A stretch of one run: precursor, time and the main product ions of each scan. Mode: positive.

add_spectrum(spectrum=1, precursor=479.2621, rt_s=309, ms2=[(140.0069, 9), (206.0031, 9), (223.0989, 9), (239.1400, 10), (242.1319, 9), (304.1443, 9), (359.2212, 31), (379.1742, 11), (387.8683, 11), (401.9410, 9), (402.0367, 13), (419.7030, 11), (466.2114, 10), (479.2575, 100)])

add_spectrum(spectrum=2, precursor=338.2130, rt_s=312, ms2=[(150.0865, 12), (159.0823, 13), (179.1326, 27), (220.1290, 16), (234.1463, 100), (248.1606, 27), (258.2800, 15), (264.7570, 12), (277.1777, 21), (281.1563, 19), (319.2392, 22), (322.6982, 13), (336.2488, 58), (338.2142, 21)])

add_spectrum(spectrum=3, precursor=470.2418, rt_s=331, ms2=[(109.0993, 8), (125.0587, 9), (137.0595, 12), (139.0789, 8), (153.0510, 14), (154.0628, 8), (161.1322, 11), (219.1000, 8), (376.2464, 26), (397.1809, 12), (398.2016, 7), (408.2364, 18), (410.2289, 7), (470.2400, 100)])

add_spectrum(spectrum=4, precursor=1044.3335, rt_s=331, ms2=[(206.1255, 4), (223.1400, 5), (246.0964, 6), (280.1805, 5), (317.1582, 4), (318.2406, 100), (319.2422, 26), (320.2522, 22), (321.2614, 5), (383.0997, 4), (609.1361, 8), (669.1539, 5), (749.0630, 7), (751.0852, 5)])

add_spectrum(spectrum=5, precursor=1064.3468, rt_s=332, ms2=[(206.1167, 46), (207.1165, 11), (307.6880, 7), (336.2507, 100), (337.1062, 16), (337.2599, 11), (339.2525, 10), (609.1342, 13), (669.1604, 19), (749.0884, 13), (750.0817, 9), (751.0712, 11), (752.0748, 12), (795.6597, 9)])

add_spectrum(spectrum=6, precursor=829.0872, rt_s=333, ms2=[(223.1504, 31), (241.1586, 35), (279.1758, 19), (297.1882, 21), (298.1855, 19), (421.2011, 30), (481.2177, 23), (609.1340, 42), (610.1313, 22), (669.1530, 31), (749.0792, 74), (750.0811, 36), (751.0784, 100), (752.0820, 48)])

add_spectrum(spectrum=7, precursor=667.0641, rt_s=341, ms2=[(223.1465, 21), (235.1489, 38), (278.1675, 24), (358.1001, 25), (405.0737, 32), (484.9985, 78), (485.9994, 34), (486.9955, 100), (487.9984, 19), (503.0033, 41), (504.0102, 22), (505.0036, 50), (545.0154, 38), (547.0155, 24)])

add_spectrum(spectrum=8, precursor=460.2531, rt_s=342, ms2=[(139.9503, 4), (143.0876, 5), (174.0883, 6), (189.1093, 4), (201.1045, 4), (218.2204, 5), (248.1306, 4), (268.1687, 7), (305.8475, 5), (309.9513, 4), (336.2291, 5), (337.1736, 4), (360.0670, 4), (460.2488, 100)])

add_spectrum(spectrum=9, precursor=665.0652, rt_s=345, ms2=[(223.1528, 27), (278.1749, 21), (279.1710, 35), (317.0761, 28), (405.0785, 26), (484.9979, 67), (486.9965, 100), (487.9966, 29), (503.0084, 37), (505.0075, 22), (545.0163, 41), (546.0295, 27), (547.0131, 45), (607.0314, 23)])

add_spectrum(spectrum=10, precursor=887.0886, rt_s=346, ms2=[(235.1510, 18), (257.1544, 16), (295.1690, 29), (355.1895, 17), (423.0851, 13), (539.2288, 30), (607.1216, 15), (667.1392, 21), (727.1556, 27), (728.1573, 15), (807.0851, 99), (808.0837, 39), (809.0843, 100), (810.0749, 38)])

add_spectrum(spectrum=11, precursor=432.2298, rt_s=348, ms2=[(226.9503, 3), (286.1158, 2), (307.9325, 1), (311.1894, 1), (312.0396, 2), (318.2088, 1), (319.2286, 1), (322.9521, 1), (331.1554, 2), (355.1286, 1), (367.1528, 1), (402.8310, 2), (430.2120, 2), (432.2272, 100)])

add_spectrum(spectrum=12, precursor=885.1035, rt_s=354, ms2=[(217.1280, 12), (249.1255, 12), (253.1610, 16), (257.1576, 24), (277.1508, 14), (423.0734, 15), (480.2021, 13), (539.2248, 15), (540.2190, 16), (667.1486, 23), (807.0790, 40), (808.0722, 12), (809.0771, 100), (810.0900, 15)])

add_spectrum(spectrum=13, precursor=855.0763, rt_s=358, ms2=[(253.1571, 13), (279.1771, 9), (281.1525, 11), (295.1670, 14), (423.0817, 9), (539.2270, 9), (541.2234, 9), (667.1331, 9), (727.1581, 70), (728.1642, 22), (729.1587, 11), (810.0814, 34), (811.0889, 10), (855.0726, 100)])

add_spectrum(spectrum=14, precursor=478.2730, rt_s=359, ms2=[(159.0872, 10), (169.0987, 10), (202.2490, 9), (203.1161, 9), (206.9609, 11), (241.9117, 12), (249.1975, 9), (273.1654, 9), (362.6621, 12), (436.2296, 11), (440.3466, 9), (476.1997, 9), (476.2579, 13), (478.2679, 100)])

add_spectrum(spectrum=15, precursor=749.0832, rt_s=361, ms2=[(206.1142, 3), (223.1494, 6), (279.1731, 5), (280.1784, 4), (297.1869, 6), (421.1994, 4), (467.1061, 4), (485.1200, 3), (486.1261, 3), (545.1418, 3), (609.1266, 7), (669.1529, 30), (670.1542, 13), (749.0786, 100)])

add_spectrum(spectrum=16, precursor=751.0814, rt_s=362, ms2=[(181.1020, 5), (195.1161, 6), (223.1525, 7), (239.1425, 5), (280.1836, 6), (482.2331, 4), (485.1205, 5), (549.1071, 5), (609.1322, 10), (669.1531, 39), (670.1589, 9), (749.0814, 65), (749.4050, 6), (751.0782, 100)])

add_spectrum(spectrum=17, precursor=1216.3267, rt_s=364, ms2=[(204.9386, 3), (301.8469, 2), (352.8889, 3), (382.9287, 3), (432.2274, 100), (433.2286, 21), (434.2243, 27), (435.2261, 9), (435.4943, 2), (565.7615, 3), (710.8878, 3), (728.7718, 3), (900.9376, 2), (1121.6722, 3)])

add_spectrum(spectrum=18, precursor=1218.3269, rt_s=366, ms2=[(87.1081, 8), (159.1626, 7), (362.2000, 8), (430.2103, 8), (432.2265, 100), (433.2314, 13), (434.2249, 35), (435.2155, 9), (494.9094, 8), (633.6928, 8), (662.7692, 7), (949.1087, 7), (1113.9264, 9), (1127.1787, 9)])

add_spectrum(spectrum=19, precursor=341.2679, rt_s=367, ms2=[(105.0720, 6), (161.1399, 6), (242.9779, 6), (255.0633, 6), (258.9883, 6), (295.1823, 7), (298.8699, 6), (303.8871, 6), (305.2523, 7), (312.3419, 9), (326.3734, 6), (339.1373, 7), (339.2487, 11), (341.2660, 100)])

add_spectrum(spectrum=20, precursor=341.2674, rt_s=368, ms2=[(128.8511, 6), (145.0995, 7), (178.1595, 7), (193.0905, 7), (208.1223, 8), (223.0986, 7), (261.1134, 6), (263.2006, 6), (271.0608, 8), (276.1243, 7), (292.8976, 10), (339.1570, 8), (339.2515, 8), (341.2652, 100)])

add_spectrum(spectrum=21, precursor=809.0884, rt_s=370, ms2=[(221.1335, 8), (239.1428, 13), (278.1665, 9), (295.1712, 11), (355.1904, 9), (599.2448, 9), (607.1179, 18), (667.1385, 20), (727.1581, 71), (728.1630, 37), (729.1639, 8), (765.0837, 9), (807.0835, 84), (809.0815, 100)])

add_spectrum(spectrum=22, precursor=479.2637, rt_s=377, ms2=[(99.0482, 2), (221.1283, 2), (253.0582, 2), (278.0226, 2), (341.2082, 7), (342.2121, 2), (345.2617, 2), (349.1634, 2), (361.2800, 2), (461.2493, 7), (462.2539, 2), (477.2373, 2), (477.2857, 4), (479.2620, 100)])

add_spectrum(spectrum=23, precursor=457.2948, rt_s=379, ms2=[(167.0776, 11), (229.1250, 13), (251.1607, 100), (252.1649, 36), (317.8610, 11), (357.2022, 12), (358.3580, 9), (392.3221, 15), (413.2140, 9), (414.8197, 11), (419.0628, 11), (429.3276, 9), (454.9343, 12), (457.2892, 66)])

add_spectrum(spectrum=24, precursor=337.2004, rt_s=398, ms2=[(127.0769, 7), (158.1197, 6), (207.0755, 8), (207.1049, 7), (233.1527, 8), (247.1281, 7), (251.1601, 26), (277.1770, 8), (289.1740, 7), (293.1760, 28), (293.2253, 6), (294.1720, 8), (335.2083, 8), (337.1993, 100)])

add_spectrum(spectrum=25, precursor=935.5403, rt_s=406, ms2=[(185.0392, 7), (227.1062, 8), (359.2211, 8), (386.3013, 7), (405.3034, 10), (461.2542, 8), (463.2501, 9), (479.2602, 100), (479.3230, 17), (480.2679, 33), (481.2717, 18), (668.6751, 9), (698.7764, 7), (844.6992, 8)])

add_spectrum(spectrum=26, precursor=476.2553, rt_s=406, ms2=[(143.0303, 17), (221.1933, 24), (253.0686, 13), (317.2051, 11), (341.2088, 100), (342.2154, 26), (359.2190, 10), (359.2423, 11), (379.1711, 17), (439.2683, 13), (461.2502, 74), (462.2561, 25), (473.3465, 10), (474.3470, 10)])

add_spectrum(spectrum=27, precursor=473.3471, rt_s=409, ms2=[(139.0829, 6), (140.0687, 5), (223.0990, 5), (230.1251, 5), (251.1658, 16), (252.1666, 6), (298.1311, 5), (341.2393, 5), (347.9416, 5), (350.8250, 5), (370.2529, 5), (408.3191, 5), (439.2700, 12), (473.3465, 100)])

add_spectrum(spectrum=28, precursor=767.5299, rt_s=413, ms2=[(136.0665, 9), (162.8627, 9), (226.9713, 9), (273.1402, 9), (311.2559, 100), (312.2576, 18), (313.2614, 17), (341.2093, 15), (409.1314, 9), (461.2509, 29), (479.2584, 57), (479.3457, 9), (480.2649, 27), (753.8573, 11)])

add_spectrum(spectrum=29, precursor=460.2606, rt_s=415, ms2=[(174.0342, 4), (229.1566, 3), (241.1540, 3), (243.2015, 4), (301.0522, 3), (301.9508, 3), (303.1626, 3), (311.2601, 6), (344.8706, 3), (350.2841, 3), (406.2539, 3), (410.0983, 3), (457.2977, 4), (460.2592, 100)])

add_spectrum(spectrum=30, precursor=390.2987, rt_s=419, ms2=[(249.1251, 12), (250.1733, 32), (261.2046, 67), (262.1778, 48), (263.1795, 22), (270.0882, 12), (288.1896, 19), (290.2035, 24), (302.2134, 29), (311.2557, 100), (312.2578, 18), (372.2861, 60), (387.2561, 15), (390.2967, 97)])

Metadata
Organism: Cyanobacteria
Mass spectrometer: maXis
Study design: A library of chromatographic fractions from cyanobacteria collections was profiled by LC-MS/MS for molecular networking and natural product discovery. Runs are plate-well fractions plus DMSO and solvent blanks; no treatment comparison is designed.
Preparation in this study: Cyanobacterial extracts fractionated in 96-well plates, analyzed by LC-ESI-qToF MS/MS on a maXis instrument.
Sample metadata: method: LC-ESI-qToF MS/MS, maXis
Data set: Cyanobacteria
